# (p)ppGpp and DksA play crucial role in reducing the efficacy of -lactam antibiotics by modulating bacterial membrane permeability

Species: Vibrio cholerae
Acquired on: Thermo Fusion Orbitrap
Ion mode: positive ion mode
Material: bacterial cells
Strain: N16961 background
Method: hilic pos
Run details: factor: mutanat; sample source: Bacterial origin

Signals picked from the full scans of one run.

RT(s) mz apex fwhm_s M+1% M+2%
88 604.3835 1.0e5 9 31 -
88 174.1601 9.4e4 20 12 -
88 362.2414 8.0e4 11 19 -
88 475.3256 7.2e4 9 - -
88 181.0285 6.8e4 21 - -
88 385.3174 6.1e4 16 25 -
89 298.0969 7.2e4 23 16 -
89 164.0931 5.2e4 16 - -
91 218.2115 5.7e4 9 - -
93 123.0554 2.1e6 14 7 -
95 136.9402 1.4e5 25 - -
97 112.8959 2.6e5 21 - -
97 114.8928 8.9e4 21 - -
97 336.6907 5.4e4 18 - -
98 262.7580 5.0e4 20 - -
100 358.3680 1.5e5 11 22 -
100 356.3523 9.2e4 9 27 -
102 330.3368 6.9e5 9 21 2
102 79.0214 1.7e5 16 - -
102 192.1594 6.6e4 19 12 -
104 756.9229 1.1e5 9 - -
104 752.9287 9.3e4 9 - -
104 775.8551 6.7e4 7 - -
104 346.3316 6.6e4 11 21 -
104 777.8523 6.1e4 7 - -
104 773.8579 5.1e4 7 - -
105 302.3056 1.5e6 9 19 2
105 754.9257 1.1e5 9 - -
105 758.9199 5.4e4 9 - -
107 318.3003 2.7e5 11 22 -
109 274.2742 6.2e6 11 17 1
109 311.0986 8.8e4 23 13 -
109 168.0656 7.1e4 12 - -
112 265.1960 5.1e4 11 35 -
114 246.2429 1.0e6 12 15 1
114 358.9800 6.8e4 97 - -
118 739.9877 7.1e4 30 - -
120 733.9963 3.5e5 30 - -
121 480.3086 5.0e4 12 25 -
123 550.0633 1.2e5 18 - -
125 713.0674 3.4e6 18 8 79
125 711.0703 2.9e6 18 8 -
125 717.0612 1.5e6 18 6 42
125 709.0733 1.5e6 18 7 -
125 338.0503 3.8e5 18 - -
125 285.0471 3.6e5 18 - -
125 707.0760 3.5e5 18 7 -
125 340.0474 3.1e5 18 - -
125 552.0603 2.4e5 18 - -
125 283.0500 2.3e5 18 - -
125 287.0441 2.2e5 19 - -
125 553.0589 2.2e5 18 - -
125 554.0574 2.1e5 16 52 38
125 721.0550 2.0e5 18 6 24
125 336.0532 1.9e5 18 - -
125 716.0607 1.8e5 18 - -
125 177.0435 1.7e5 18 - -
125 179.0406 1.6e5 18 - -
125 551.0619 1.5e5 18 - -
125 499.0570 1.5e5 18 12 76
125 446.0538 1.5e5 18 14 60
125 730.0022 1.4e5 30 7 -
125 393.0506 1.4e5 18 - -
125 391.0535 1.3e5 18 - -
125 342.0444 1.2e5 18 - -
125 444.0568 1.2e5 18 23 -
125 873.0751 1.1e5 16 84 83
125 497.0600 1.1e5 18 15 -
125 605.0636 9.4e4 18 55 108
125 660.0638 9.0e4 18 11 78
125 872.0766 8.6e4 16 - -
125 454.2930 8.2e4 14 24 -
125 658.0667 7.2e4 18 13 -
125 871.0780 6.7e4 16 - -
125 395.0477 6.7e4 18 - -
125 876.0706 6.6e4 18 54 34
125 609.0575 5.3e4 19 23 48
125 181.0376 5.3e4 18 - -
125 603.0666 5.0e4 18 56 -
125 503.0511 4.7e4 18 - -
125 656.0698 4.7e4 18 - -
127 731.9992 2.8e5 30 7 -
127 735.9934 2.7e5 30 - -
127 737.9905 1.6e5 30 - -
127 289.0411 8.1e4 18 - -
127 389.0565 5.5e4 19 - -
130 452.2772 9.4e4 14 24 -
132 566.4277 1.7e5 9 33 6
132 288.2533 1.4e5 11 15 -
132 754.9257 1.3e5 7 - -
132 752.9287 1.1e5 7 - -
132 756.9229 1.1e5 7 - -
132 262.2377 1.0e5 9 16 -
132 758.9200 7.6e4 7 - -
132 246.0972 5.5e4 11 - -
132 750.9315 5.3e4 7 - -
134 218.2116 2.0e6 9 14 1
134 775.8551 7.3e4 7 - -
134 796.7843 6.4e4 9 - -
134 777.8522 6.0e4 7 - -
134 773.8580 5.5e4 7 - -
134 798.7818 4.7e4 9 - -
137 362.7590 3.0e5 9 41 -
137 260.7609 4.8e4 51 - -
139 124.0394 1.7e6 11 7 1
142 336.6907 5.0e4 51 - -
146 136.0619 3.9e5 16 7 -
146 290.2690 2.1e5 12 18 -
148 326.1097 6.2e5 28 13 1
148 364.0654 2.6e5 28 13 -
151 272.1003 6.6e4 11 12 -
153 137.0459 3.1e6 18 6 -
153 332.3314 2.9e6 9 26 3
153 175.0018 1.5e6 18 6 8
153 159.0278 1.9e5 18 5 -
153 311.0402 7.9e4 14 10 -
153 273.0844 7.0e4 16 12 -
155 212.9576 5.6e4 18 - -
160 272.1857 5.0e4 7 - -
162 304.3001 1.5e7 11 22 2
162 166.0723 4.8e4 7 - -
167 268.1042 7.3e5 21 11 -
169 246.2064 1.5e5 11 15 -
171 284.3312 1.1e5 9 20 -
171 166.0724 7.9e4 14 8 -
171 441.3325 7.1e4 7 27 -
171 221.1698 5.4e4 7 - -
173 314.0638 7.1e5 9 13 8
173 276.1079 5.1e5 9 14 -
173 298.0898 1.0e5 9 12 -
173 334.1609 8.3e4 9 12 -
173 352.0196 4.9e4 9 - -
176 286.3105 1.1e5 7 21 -
182 302.1964 9.1e6 7 16 1
182 256.3000 7.2e5 9 19 1
182 220.1180 4.1e5 7 10 -
182 258.1700 2.3e5 7 15 -
185 139.0503 5.7e5 7 - -
185 318.2792 5.0e4 7 - -
185 402.2122 4.9e4 7 - -
187 258.2792 2.7e5 7 - -
187 372.2434 1.9e5 7 27 -
187 231.1339 1.3e5 7 - -
187 269.0898 7.6e4 7 - -
187 289.1871 7.3e4 7 - -
187 242.2842 5.8e4 9 15 -
187 113.0477 5.2e4 18 - -
189 112.0507 4.9e6 16 4 -
189 223.0939 3.5e6 16 9 -
189 358.2278 1.2e5 5 30 -
189 285.0829 9.2e4 7 - -
189 224.0909 8.6e4 16 8 -
189 320.2948 5.9e4 12 20 -
189 323.0389 5.8e4 7 - -
190 230.2480 1.1e6 5 15 -
190 150.0066 5.1e5 18 4 8
190 261.0497 1.0e5 14 10 7
190 372.2494 5.5e4 7 - -
192 202.2165 1.3e5 5 - -
192 134.0326 9.2e4 20 - -
192 186.2217 7.9e4 7 - -
192 245.0757 5.3e4 11 - -
192 238.2278 5.0e4 7 - -
194 288.2534 3.0e5 5 16 -
194 244.2271 1.0e5 5 - -
194 246.2064 9.1e4 11 18 -
194 130.1591 5.5e4 7 - -
196 174.1853 9.5e4 7 - -
197 393.2863 9.6e5 7 23 -
197 221.1699 5.4e5 9 26 -
197 441.3324 3.1e5 9 27 4
197 376.2596 2.1e5 7 20 -
197 304.3000 2.1e5 7 22 -
197 434.3128 1.8e5 7 - -
197 414.2155 1.5e5 7 - -
197 432.2383 1.3e5 7 - -
197 415.2118 8.7e4 7 - -
197 453.1676 6.3e4 9 - -
212 202.1801 2.2e7 9 10 1
212 439.3295 1.9e5 7 27 26
212 171.1492 6.6e4 300 10 -
213 137.0458 2.4e5 23 6 -
213 269.0880 1.5e5 23 12 -
213 102.0914 7.3e4 14 - -
213 203.1772 7.2e4 9 10 -
213 158.1539 6.1e4 11 - -
217 307.0439 3.7e5 23 11 7
217 246.2427 5.2e4 14 15 -
229 302.1965 1.9e6 11 17 1
229 227.9685 9.1e4 21 7 17
231 152.0568 2.3e6 21 6 -
231 341.0620 1.4e5 18 13 9
233 190.0127 1.4e6 23 6 8
233 174.0387 1.5e5 23 6 -
233 303.1061 8.7e4 21 12 -
233 183.0625 5.7e4 23 - -
247 112.8959 2.7e5 170 - -
247 74.0966 9.3e4 257 7 -
249 139.0503 1.6e5 11 - -
259 150.1126 3.8e5 11 7 -
265 194.9457 7.3e4 14 - -
275 138.0663 5.0e4 259 - -
279 166.0863 3.0e5 27 10 -
279 120.0809 8.0e4 27 - -
279 262.7580 4.9e4 169 - -
281 114.8928 9.3e4 172 - -
281 336.6907 5.4e4 161 - -
286 132.1020 4.2e5 37 8 -
286 86.0966 8.3e4 37 6 -
295 284.0991 6.7e5 18 11 1
295 360.2130 6.3e4 12 19 -
297 322.0550 6.1e5 18 10 8
297 152.0567 1.9e5 18 6 -
297 306.0809 6.3e4 18 11 -
300 184.1332 7.6e4 5 - -
302 136.0619 1.2e5 92 8 -
302 479.1873 7.5e4 9 - -
306 340.7460 6.1e4 5 - -
314 143.1180 7.7e4 7 - -
314 222.9406 7.6e4 11 - -
316 118.0864 4.2e5 12 5 -
316 241.2037 3.3e5 7 34 -
316 247.0578 1.9e5 9 - -
316 285.0136 5.3e4 9 - -
316 481.4001 5.0e4 7 41 -
316 176.1394 4.8e4 9 - -
320 158.1541 1.1e6 9 11 -
320 150.0584 1.3e5 12 8 -
323 346.1974 5.4e4 9 - -
330 185.1649 9.0e4 7 - -
332 118.0864 2.8e5 11 6 -
332 72.0809 6.8e4 11 - -
332 473.2648 6.0e4 14 29 -
336 182.0812 1.2e5 9 11 -
339 116.0708 5.1e5 9 6 -
339 258.1701 2.7e5 9 14 -
339 344.2657 1.3e5 62 20 -
339 247.0578 6.5e4 9 - -
341 165.0509 6.1e4 53 - -
343 174.1601 2.6e5 55 11 -
343 158.0125 7.6e4 50 - -
345 140.0020 2.3e5 50 - -
345 200.0230 7.0e4 41 - -
346 181.0285 2.1e5 52 7 -
348 136.9403 3.0e5 41 - -
348 203.2230 1.6e5 29 11 -
348 215.2230 1.0e5 37 - -
348 234.9172 7.9e4 30 - -
348 218.9433 6.7e4 32 - -
348 138.9384 5.2e4 36 - -
350 176.8753 6.9e4 25 - -
354 259.0925 5.4e4 9 - -
357 261.1445 1.1e5 11 12 -
357 810.1332 6.5e4 9 29 -
359 355.0115 7.5e4 9 9 51
361 635.9908 1.1e5 9 18 -
361 680.1099 9.1e4 7 - -
361 620.0168 5.8e4 9 - -
362 560.0791 9.2e5 9 17 4
362 608.0888 2.9e5 9 23 -
362 598.0349 2.6e5 9 17 5
362 207.9982 1.4e5 11 7 8
362 646.0447 1.4e5 9 - -
362 408.9812 1.3e5 9 13 22
362 393.0073 1.1e5 9 10 15
362 247.1288 1.0e5 11 13 -
362 446.9371 7.9e4 7 - -
362 430.9632 7.5e4 9 - -
362 684.0006 7.2e4 9 - -
362 719.3093 6.9e4 7 32 -
362 582.0609 6.9e4 11 - -
362 668.0267 4.9e4 5 - -
364 148.0605 1.1e7 9 5 1
364 130.0500 1.6e6 9 6 1
364 102.0551 2.7e5 9 4 -
364 84.0445 2.7e5 9 4 -
364 223.9722 2.7e5 11 5 14
364 755.1419 1.3e5 7 27 -
364 90.0551 1.2e5 7 - -
364 186.0163 1.1e5 9 - -
364 371.0254 7.1e4 9 17 19
366 714.1155 7.7e4 5 - -
366 217.1183 7.1e4 9 - -
366 104.1071 6.4e4 11 - -
366 605.0182 6.4e4 7 16 -
366 287.0640 5.7e4 7 - -
368 381.0794 5.0e5 7 12 8
368 175.0714 3.0e5 9 8 -
368 584.0890 1.2e5 7 20 -
368 249.1081 1.0e5 11 11 -
368 174.8864 5.1e4 9 - -
368 405.0095 4.8e4 9 - -
369 162.0761 1.7e5 7 - -
369 360.1501 1.1e5 9 - -
369 194.1176 1.0e5 55 14 -
369 120.0656 7.7e4 9 - -
369 365.1055 5.5e4 7 - -
369 471.3542 5.4e4 7 22 -
369 273.0484 5.3e4 9 - -
369 130.0863 5.3e4 9 - -
369 332.0755 5.3e4 12 11 -
371 348.0705 8.0e5 11 11 1
371 235.0925 2.0e5 9 10 -
371 386.0263 1.3e5 12 10 8
371 217.0819 1.3e5 9 - -
371 247.0938 1.2e5 19 12 -
371 277.1030 8.1e4 7 - -
371 358.2701 6.5e4 7 - -
373 136.0619 3.4e5 16 6 -
373 325.0432 1.1e5 11 10 -
373 146.0925 7.8e4 7 - -
373 484.1168 5.2e4 9 - -
373 173.0210 5.1e4 11 - -
373 245.1860 5.1e4 7 - -
375 247.1289 4.7e5 9 11 -
375 203.1026 1.9e5 7 10 -
375 275.1350 1.6e5 12 10 -
375 245.1132 1.4e5 7 11 -
375 217.1295 1.2e5 7 - -
375 233.1132 7.2e4 9 - -
375 292.1140 4.8e4 7 - -
378 147.0765 2.1e5 7 6 -
378 261.0370 2.1e5 9 7 -
378 298.9929 1.8e5 9 7 5
378 278.0636 1.5e5 11 7 -
378 336.9488 1.4e5 11 7 15
378 324.0592 1.2e5 11 10 -
378 283.0189 6.6e4 9 - -
378 320.9749 6.3e4 11 - -
380 189.1234 3.1e5 11 8 1
380 364.0653 1.3e5 12 13 -
382 122.0813 5.9e5 9 5 -
382 613.1593 1.8e5 9 23 8
382 135.1016 8.5e4 259 - -
382 651.1152 5.4e4 9 20 -
384 216.0632 3.0e5 7 - -
384 274.1762 2.1e5 7 13 -
384 254.0191 8.9e4 7 - -
385 462.2195 1.5e5 7 21 -
385 176.1030 7.7e4 9 - -
385 156.0768 5.6e4 19 - -
387 174.8960 1.5e5 23 - -
387 357.2861 6.4e4 7 - -
387 291.1299 6.2e4 7 - -
387 310.8288 5.9e4 19 - -
389 212.8518 9.0e4 16 - -
391 196.8779 6.4e4 41 - -
391 230.1863 5.9e4 9 - -
394 216.1708 1.0e7 9 10 -
394 217.1679 1.1e5 9 9 -
396 254.1266 8.8e4 9 - -
400 186.1602 4.1e5 9 10 -
401 522.2030 1.2e5 9 19 -
401 543.1323 6.4e4 7 - -
403 106.0864 6.0e4 9 - -
405 131.1180 1.2e7 9 0 -
405 114.0915 2.2e6 9 7 -
405 132.1214 6.6e5 9 3 -
405 169.0738 7.2e4 9 - -
408 117.1024 5.9e5 9 6 -
408 100.0759 4.1e5 9 7 -
416 684.2558 1.2e5 7 26 -
416 705.1852 6.4e4 7 29 -
419 193.1434 9.9e4 354 12 -
428 234.9173 4.2e6 9 5 22
428 176.8754 2.6e6 9 1 22
428 332.8944 2.1e6 7 7 29
428 372.8294 3.1e5 9 - -
428 430.8712 3.1e5 5 - -
428 318.8786 2.9e5 7 - -
428 220.9015 2.3e5 9 - -
428 122.9246 2.1e5 9 - -
428 313.2140 2.1e5 12 18 8
428 330.8188 1.7e5 9 - -
428 292.8817 1.7e5 9 - -
428 470.8064 1.6e5 5 - -
428 274.8524 1.2e5 9 - -
428 374.8275 1.2e5 7 - -
428 528.8483 1.1e5 5 - -
428 432.8693 1.1e5 5 - -
428 376.7879 9.0e4 9 - -
428 320.8767 8.5e4 7 - -
428 374.8087 8.2e4 9 - -
428 276.8316 7.9e4 9 - -
428 238.9134 7.6e4 9 - -
428 412.7645 6.8e4 9 - -
428 474.7650 6.3e4 9 - -
428 472.8043 6.2e4 5 - -
428 308.8498 5.9e4 9 - -
428 638.7009 5.6e4 9 - -
428 530.8279 5.5e4 5 - -
428 334.8737 5.4e4 12 - -
428 414.7438 5.2e4 9 - -
428 628.8045 5.0e4 5 - -
430 136.9403 5.5e6 9 2 14
430 94.9298 6.7e5 9 - -
430 290.8837 5.8e5 9 - -
430 314.7875 1.8e5 9 - -
430 112.8958 1.7e5 39 - -
430 232.8418 1.3e5 11 - -
